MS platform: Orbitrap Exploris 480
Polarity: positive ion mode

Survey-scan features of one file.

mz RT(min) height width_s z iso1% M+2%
826.696 1.84 4.3e6 9 - - -
839.708 1.84 4.3e6 9 1 60 -
823.678 1.84 3.7e6 9 - - -
824.767 1.84 3.0e6 9 - - -
816.652 1.84 8.0e5 9 - - -
837.036 1.84 5.7e5 9 - - -
819.912 1.84 3.6e5 9 - - -
849.442 1.84 3.2e5 9 - - -
805.410 1.84 3.0e5 8 1 49 -
807.955 1.84 2.7e5 9 - - -
833.465 1.84 2.4e5 9 - - -
818.582 1.84 2.2e5 9 - - -
803.172 1.84 2.0e5 9 - - -
812.271 1.85 4.8e6 9 1 36 12
811.676 1.85 4.2e6 9 - - -
849.694 1.85 2.4e6 9 - - -
809.654 1.85 1.9e6 9 - - -
825.560 1.85 1.7e6 9 - - -
835.755 1.85 1.3e6 9 - - -
829.668 1.85 1.0e6 9 - - -
841.669 1.85 8.8e5 9 - - -
819.723 1.85 7.6e5 9 - - -
827.656 1.85 5.0e5 9 - - -
820.600 1.85 4.1e5 9 - - -
842.534 1.85 3.7e5 9 - - -
804.651 1.85 3.0e5 9 1 46 -
831.421 1.85 2.6e5 9 - - -
808.943 1.85 2.3e5 9 - - -
875.587 1.89 2.6e5 4 - - -
852.589 1.90 2.0e5 9 - - -
862.683 1.91 4.4e5 9 - - -
883.523 1.91 2.1e5 8 - - -
853.600 1.92 4.5e5 9 - - -
864.526 1.92 2.8e5 9 - - -
857.588 1.92 2.1e5 9 - - -
877.663 1.93 3.5e5 9 - - -
897.846 1.93 3.2e5 9 - - -
893.348 1.93 2.6e5 8 - - -
871.507 1.93 2.0e5 9 - - -
877.501 1.94 3.2e5 8 - - -
